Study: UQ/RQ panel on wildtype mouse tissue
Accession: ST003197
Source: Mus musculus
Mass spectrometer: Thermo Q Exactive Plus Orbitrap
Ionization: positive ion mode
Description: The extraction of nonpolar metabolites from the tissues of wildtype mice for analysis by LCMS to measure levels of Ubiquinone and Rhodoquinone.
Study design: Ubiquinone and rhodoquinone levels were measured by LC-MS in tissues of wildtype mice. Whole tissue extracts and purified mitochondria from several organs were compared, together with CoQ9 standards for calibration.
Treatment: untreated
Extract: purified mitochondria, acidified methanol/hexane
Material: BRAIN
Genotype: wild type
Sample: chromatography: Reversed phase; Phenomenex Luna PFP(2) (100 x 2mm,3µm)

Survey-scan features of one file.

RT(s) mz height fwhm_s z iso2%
128 878.572 2.7e4 2 - -
128 935.546 2.6e4 9 - -
129 883.507 4.4e4 69 - -
129 856.574 3.2e4 3 - -
130 799.678 2.5e4 1 - -
130 833.706 2.4e4 4 - -
130 817.709 9.8e4 12 - -
130 931.580 3.1e4 2 - -
130 884.519 2.7e4 4 - -
130 828.562 2.9e4 7 - -
131 803.698 2.3e4 6 - -
131 828.546 2.5e4 1 - -
132 858.509 4.5e4 1 - -
132 875.718 2.5e4 5 - -
132 882.482 2.7e4 2 - -
132 878.576 2.5e4 2 - -
133 833.706 2.6e4 5 - -
133 817.715 9.3e4 1 - -
133 877.549 3.4e4 14 - -
133 781.581 2.8e4 6 - -
133 856.575 2.7e4 4 - -
134 942.477 2.6e4 19 - -
134 890.588 1.1e5 180 - -
134 848.610 2.2e4 2 - -
135 861.545 2.4e4 3 - -
135 931.580 3.2e4 5 - -
135 878.563 2.8e4 2 - -
135 781.572 2.6e4 2 - -
135 884.512 2.8e4 5 - -
135 935.545 2.5e4 6 - -
135 600.515 2.3e4 6 - -
135 762.228 2.3e4 4 - -
136 926.523 2.9e4 2 - -
136 878.574 2.9e4 3 - -
136 877.557 3.0e4 1 - -
137 931.605 3.6e4 2 - -
138 606.547 2.9e4 17 - -
138 884.522 2.8e4 3 - -
138 848.632 2.4e4 3 - -
138 822.639 3.9e4 12 - -
138 781.581 2.6e4 7 - -
138 834.236 3.3e4 48 - -
138 903.586 3.1e4 16 - -
138 686.201 1.0e5 215 - -
138 875.719 2.4e4 8 - -
139 752.558 3.1e4 15 - -
139 797.599 2.6e4 1 - -
139 762.227 2.3e4 2 - -
140 884.509 2.5e4 1 - -
140 856.573 2.8e4 3 - -
140 822.618 3.2e4 2 - -
140 828.551 2.9e4 3 - -
140 752.552 2.5e4 1 - -
140 884.522 2.6e4 2 - -
140 861.542 2.6e4 9 - -
141 877.548 3.5e4 3 - -
141 878.577 2.8e4 2 - -
141 950.510 2.3e4 33 - -
141 828.561 3.0e4 2 - -
141 931.579 3.4e4 9 - -
141 762.228 2.4e4 7 - -
142 856.602 2.9e4 2 - -
142 600.514 2.3e4 3 - -
142 927.533 4.1e4 66 - -
142 878.564 2.5e4 3 - -
143 935.545 2.6e4 8 - -
143 854.587 2.9e4 5 - -
143 828.546 2.8e4 1 - -
143 884.511 2.7e4 3 - -
143 858.510 4.2e4 1 - -
144 942.479 2.4e4 16 - -
144 683.195 5.1e4 14 - -
144 628.196 2.9e4 14 1 -
145 797.597 2.7e4 9 - -
145 828.548 2.9e4 3 - -
145 672.220 2.7e4 13 - -
145 600.514 2.3e4 2 - -
145 712.229 6.2e4 14 - -
145 713.225 5.6e4 14 - -
145 833.729 2.9e4 3 - -
146 671.219 5.6e4 14 - -
146 875.720 2.3e4 5 - -
147 884.517 3.0e4 7 - -
147 632.201 3.6e4 14 1 -
147 878.569 2.8e4 2 - -
148 606.554 2.5e4 1 - -
148 931.580 3.3e4 2 - -
148 714.229 2.3e4 12 - -
148 828.559 3.1e4 2 - -
148 944.484 2.5e4 26 - -
148 957.520 2.5e4 26 - -
148 803.696 2.3e4 4 - -
148 858.509 4.8e4 3 - -
148 856.596 3.0e4 1 - -
149 856.575 2.9e4 1 - -
149 848.612 2.2e4 4 - -
149 883.515 4.7e4 49 - -
149 931.608 2.9e4 1 - -
150 688.185 2.2e4 10 - -
150 861.537 2.6e4 11 - -
150 850.475 3.9e4 20 - -
151 856.600 3.7e4 3 - -
152 942.481 2.3e4 4 - -
152 851.493 2.2e4 2 - -
152 828.560 3.4e4 3 - -
152 864.556 3.5e4 26 - -
153 875.747 3.1e4 1 - -
153 828.550 2.5e4 2 - -
153 872.711 2.5e4 42 - -
153 800.621 3.0e4 41 - -
153 824.613 2.5e4 4 - -
154 935.548 2.5e4 4 - -
154 834.239 2.8e4 3 - -
154 848.616 2.3e4 2 - -
154 781.575 2.9e4 14 - -
154 875.729 2.5e4 2 - -
154 882.499 2.3e4 14 - -
154 740.529 2.2e4 21 - -
154 926.530 3.7e4 78 - -
154 914.589 2.9e4 56 - -
155 850.502 3.0e4 1 - -
155 854.585 2.9e4 26 - -
155 762.227 2.5e4 8 - -
155 931.613 3.4e4 7 - -
156 797.602 2.2e4 6 - -
156 944.481 2.6e4 4 - -
156 764.633 4.4e4 2 - -
156 752.557 3.0e4 27 - -
156 848.622 2.4e4 2 - -
156 833.733 2.2e4 2 - -
157 834.244 3.0e4 1 - -
157 842.583 2.2e4 11 - -
158 878.569 2.8e4 7 - -
158 764.611 5.1e4 2 - -
158 850.478 3.4e4 5 - -
158 775.603 2.3e4 36 - -
158 834.272 3.1e4 1 - -
158 872.718 2.5e4 54 - -
158 850.502 2.8e4 1 - -
159 834.245 3.1e4 5 - -
159 884.516 2.5e4 1 - -
159 833.583 2.4e4 9 - -
159 858.507 4.7e4 1 - -
159 848.638 2.6e4 1 - -
159 856.597 6.0e4 8 1 -
159 600.515 2.7e4 16 - -
159 830.570 2.7e4 4 - -
159 852.548 2.6e4 22 - -
159 742.572 2.6e4 10 1 -
160 772.611 3.7e4 3 - -
160 842.597 2.7e4 4 - -
160 944.482 2.5e4 4 - -
160 619.500 3.5e4 3 - -
160 935.541 2.6e4 3 - -
160 828.556 4.0e4 25 1 -
160 781.569 3.2e4 13 - -
160 764.633 5.5e4 3 - -
160 797.606 2.9e4 3 - -
160 927.752 5.3e4 38 - -
160 824.625 2.5e4 10 - -
160 632.646 2.4e4 3 - -
160 848.627 2.9e4 3 - -
161 862.653 3.3e4 10 - -
161 875.747 3.2e4 14 - -
161 861.534 2.6e4 4 - -
161 833.736 2.3e4 2 - -
161 848.638 2.6e4 4 - -
162 850.504 2.7e4 1 - -
163 606.548 3.1e4 9 - -
163 942.492 2.2e4 54 - -
163 772.611 3.5e4 2 - -
164 760.223 8.9e4 217 - -
164 834.271 3.4e4 4 - -
164 762.230 2.3e4 2 - -
164 772.604 3.6e4 2 - -
164 781.585 2.4e4 2 - -
164 878.569 2.8e4 1 1 -
165 864.556 3.2e4 9 - -
166 858.528 5.0e4 5 - -
166 861.539 2.8e4 7 - -
166 957.520 2.5e4 13 - -
166 749.518 2.4e4 2 - -
167 884.515 2.9e4 7 - -
167 858.512 4.9e4 1 - -
167 878.570 2.8e4 1 - -
167 655.565 2.6e4 95 - -
167 944.495 2.2e4 5 - -
167 935.541 2.8e4 8 - -
167 878.578 2.4e4 1 - -
167 832.240 4.8e4 208 - -
167 757.551 2.4e4 2 - -
167 833.732 2.5e4 3 - -
168 772.606 3.6e4 5 - -
168 935.548 2.6e4 21 - -
168 848.633 2.6e4 5 - -
168 749.536 2.4e4 22 - -
169 764.634 4.5e4 1 - -
169 931.606 2.8e4 1 - -
169 884.526 2.5e4 4 - -
169 949.512 2.9e4 31 - -
169 827.560 2.5e4 43 - -
169 858.529 5.1e4 6 - -
169 752.562 2.8e4 2 - -
170 861.532 2.6e4 3 - -
170 834.271 3.7e4 5 - -
171 862.655 2.3e4 2 - -
171 798.532 2.2e4 1 - -
171 799.672 2.3e4 15 - -
171 848.627 2.3e4 1 - -
172 772.599 3.6e4 1 - -
172 875.748 2.8e4 4 - -
172 752.558 2.5e4 2 - -
173 600.514 2.7e4 10 - -
173 861.538 2.6e4 11 - -
173 914.586 2.9e4 3 - -
173 834.271 3.2e4 1 - -
173 781.571 2.6e4 4 - -
173 799.668 2.4e4 3 - -
174 884.512 2.9e4 4 - -
174 854.575 2.6e4 2 - -
174 772.607 3.6e4 8 - -
174 927.751 4.2e4 21 - -
174 737.588 2.6e4 9 - -
174 858.511 4.9e4 2 - -
174 764.611 4.5e4 4 - -
174 850.504 3.0e4 3 - -
175 884.520 2.8e4 5 - -
175 708.493 2.6e4 25 - -
175 857.600 2.5e4 7 - -
175 781.573 2.5e4 36 - -
176 834.245 2.9e4 1 - -
176 752.555 2.8e4 19 - -
176 864.554 3.0e4 46 - -
176 833.240 4.0e4 208 - -
176 799.676 2.8e4 2 - -
177 848.630 2.2e4 1 - -
177 931.616 3.1e4 2 - -
177 875.749 2.8e4 4 - -
177 632.646 2.3e4 3 - -
177 927.532 3.9e4 16 - -
177 848.638 2.2e4 3 - -
177 944.476 2.2e4 1 - -
177 688.198 2.4e4 80 - -
178 858.529 5.0e4 4 - -
178 854.584 2.6e4 7 - -
178 848.619 2.3e4 1 - -
178 803.685 2.2e4 8 - -
178 824.627 2.3e4 4 - -
179 737.589 2.5e4 35 - -
179 862.652 2.2e4 1 - -
179 875.740 2.7e4 1 - -
179 833.732 2.6e4 13 - -
179 914.588 2.6e4 17 - -
180 882.499 2.2e4 40 - -
180 764.632 5.1e4 4 - -
183 875.748 2.7e4 26 - -
183 857.590 2.2e4 7 - -
185 943.484 2.8e4 16 - -
186 883.513 4.3e4 30 1 -
188 891.598 3.6e4 56 - -
189 655.566 2.6e4 19 1 -
189 957.520 2.8e4 22 - -
191 861.533 2.7e4 13 - -
191 854.588 2.4e4 11 - -
191 878.571 3.2e4 26 - -
193 764.611 4.3e4 48 - -
194 752.546 2.5e4 12 - -
195 943.484 2.3e4 14 - -
196 857.597 2.3e4 8 - -
197 764.634 4.3e4 4 - -
198 935.548 2.4e4 43 - -
200 749.536 2.5e4 17 - -
200 854.586 2.6e4 17 - -
202 850.478 3.4e4 45 - -
202 949.513 2.3e4 33 - -
202 882.609 2.4e4 38 - -
204 857.593 3.0e4 23 - -
204 834.273 3.2e4 4 - -
204 861.536 2.5e4 10 - -
207 903.586 3.4e4 54 - -
207 833.729 2.3e4 15 - -
208 914.580 2.2e4 7 - -
208 903.591 2.8e4 10 - -
210 927.532 3.2e4 25 - -
211 861.529 2.4e4 10 - -
211 931.613 2.4e4 4 - -
212 772.611 3.3e4 6 - -
212 632.646 2.3e4 14 - -
213 752.556 2.5e4 5 - -
216 957.517 2.5e4 52 - -
216 749.537 2.3e4 4 - -
219 752.554 2.4e4 6 - -
219 861.542 2.4e4 4 - -
220 780.572 3.6e4 8 - -
221 762.227 2.8e4 82 - -
221 749.516 2.4e4 3 - -
224 927.535 2.8e4 15 - -
226 824.629 2.4e4 30 - -
226 632.645 2.5e4 6 - -
227 861.537 2.6e4 9 - -
228 864.551 2.7e4 10 - -
230 700.576 4.4e4 7 1 -
231 848.637 2.8e4 10 - -
231 858.507 4.5e4 4 - -
231 877.552 4.2e4 100 - -
232 655.567 3.2e4 49 - -
232 882.625 2.7e4 6 - -
232 871.564 2.4e4 11 - -
232 771.605 2.2e4 6 - -
232 623.505 1.0e5 144 1 -
232 885.545 4.8e4 108 - -
232 798.526 2.3e4 3 - -
233 902.571 7.4e4 92 1 -
233 931.625 2.8e4 4 - -
234 716.543 4.3e4 8 - -
234 914.589 3.1e4 49 - -
234 689.511 2.9e4 7 - -
234 605.545 8.9e4 199 - -
234 890.580 8.4e4 10 - -
235 625.517 8.6e4 200 - -
235 876.551 8.0e4 123 - -
235 878.543 3.3e4 4 - -
235 852.546 2.6e4 67 - -
235 826.558 5.6e4 14 1 -
235 932.605 2.5e4 5 - -
235 925.519 2.5e4 2 - -
236 948.733 6.9e4 23 1 -
236 846.601 4.0e4 3 - -
236 870.564 2.5e4 24 - -
236 852.355 2.2e4 12 - -
237 884.752 1.1e5 10 1 -
237 848.633 1.1e5 13 1 28
237 828.553 1.1e5 5 1 88
237 742.576 1.1e5 7 1 -
237 834.260 6.2e4 15 1 -
237 792.286 4.8e4 9 - -
237 872.551 4.5e4 6 - -
237 896.708 4.2e4 6 - -
237 660.492 3.6e4 5 1 -
237 734.300 3.6e4 10 - -
237 884.560 3.1e4 6 - -
237 702.538 3.1e4 9 - -
237 891.629 2.5e4 8 - -
237 828.695 2.4e4 6 - -
237 873.569 2.4e4 10 - -
237 604.389 2.3e4 9 - -
237 732.557 9.9e4 19 1 -
237 912.742 9.6e4 10 1 -
237 860.617 9.4e4 4 1 -
237 718.581 9.4e4 10 - -
237 804.575 8.0e4 6 - -
237 799.676 7.9e4 12 - -
237 773.618 6.9e4 7 - -
237 826.564 6.4e4 7 - -
237 833.713 6.3e4 4 - -
237 740.533 5.4e4 8 1 -
237 827.707 5.2e4 9 - -
237 778.565 5.2e4 13 - -
237 883.513 5.0e4 33 - -
237 786.904 4.7e4 4 - -
237 626.524 4.6e4 44 - -
237 792.897 4.5e4 4 - -
237 974.756 4.2e4 10 1 -
237 719.573 4.2e4 8 - -
237 798.602 4.0e4 7 - -
237 622.450 3.6e4 12 - -
237 881.598 3.4e4 7 - -
237 829.711 3.4e4 12 1 95
237 706.548 3.0e4 6 - -
238 841.562 8.5e4 12 - -
238 752.555 5.9e4 9 - -
238 901.579 5.3e4 6 - -
238 931.615 3.4e4 5 1 -
238 654.548 3.4e4 8 - -
238 615.467 2.5e4 7 - -
238 703.563 2.4e4 10 - -
239 798.552 3.4e4 5 - -
239 692.561 3.0e4 5 - -
239 730.577 1.0e5 18 - -
239 880.608 6.3e4 7 - -
239 665.458 4.3e4 2 - -
239 689.525 2.6e4 7 - -
239 754.549 2.6e4 7 - -
239 724.531 2.6e4 11 - -
240 776.571 8.0e4 10 1 -
240 658.504 3.5e4 7 - -
240 751.561 3.3e4 7 - -
240 622.440 2.8e4 5 - -
240 695.500 7.7e4 6 - -
241 645.470 3.3e4 5 - -
242 740.523 5.4e4 13 - -
242 852.644 4.1e4 9 1 -
242 655.571 2.6e4 4 - -
242 667.478 2.4e4 8 - -
242 913.759 4.2e4 6 - -
242 805.595 3.1e4 6 - -
242 866.682 3.1e4 3 - -
243 839.668 7.7e4 3 - -
243 613.513 2.4e4 4 - -
243 752.535 7.3e4 10 1 -
